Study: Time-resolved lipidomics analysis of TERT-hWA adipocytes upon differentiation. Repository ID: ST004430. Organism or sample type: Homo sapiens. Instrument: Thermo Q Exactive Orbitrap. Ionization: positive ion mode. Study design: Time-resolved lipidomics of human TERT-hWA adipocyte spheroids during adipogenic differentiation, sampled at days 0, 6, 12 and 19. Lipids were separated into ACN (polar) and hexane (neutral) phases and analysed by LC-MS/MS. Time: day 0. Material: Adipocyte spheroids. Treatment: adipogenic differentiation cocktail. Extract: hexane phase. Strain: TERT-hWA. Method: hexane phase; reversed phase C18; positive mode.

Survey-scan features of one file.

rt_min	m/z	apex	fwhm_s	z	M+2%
22.16	279.1210	5.2e4	53	-	-
22.16	556.9444	5.2e4	83	-	-
22.16	311.2207	4.9e4	72	-	-
22.16	612.8798	4.9e4	13	-	-
22.16	672.5263	4.8e4	19	-	-
22.21	327.1785	8.0e4	547	-	-
22.21	343.1734	6.5e4	96	-	-
22.21	456.2305	5.6e4	64	-	-
22.21	959.8073	5.4e4	11	-	-
22.25	363.9304	1.1e5	820	-	-
22.25	351.1783	5.1e4	45	-	-
22.29	353.1942	4.5e4	16	-	-
22.34	869.7581	1.7e5	19	1	-
22.34	283.1156	8.5e4	96	-	-
22.34	309.1314	7.6e4	402	-	-
22.34	255.1213	6.1e4	110	-	-
22.34	338.2322	5.7e4	24	-	-
22.34	402.3585	5.2e4	19	-	-
22.34	399.2003	4.6e4	13	-	-
22.38	935.8049	1.1e5	13	-	-
22.38	274.1714	6.1e4	442	-	-
22.38	321.2058	5.1e4	29	-	-
22.38	381.3414	4.7e4	13	-	-
22.38	319.2847	4.6e4	21	-	-
22.43	352.2484	8.7e4	290	-	-
22.47	385.2356	6.7e4	19	-	-
22.47	368.2925	6.6e4	171	-	-
22.47	310.9134	6.3e4	82	-	-
22.47	293.1364	6.2e4	96	-	-
22.52	319.2248	1.8e5	714	-	-
22.52	355.2819	9.9e4	72	-	-
22.56	459.3031	2.1e5	706	1	-
22.56	505.8639	1.6e5	402	-	-
22.56	386.1520	1.6e5	1252	-	-
22.56	425.3654	1.5e5	796	-	-
22.56	828.8118	1.4e5	316	-	-
22.56	268.2123	1.3e5	894	-	-
22.56	626.8454	1.2e5	1037	-	-
22.56	719.8551	9.1e4	764	-	-
22.56	752.7919	7.9e4	356	-	-
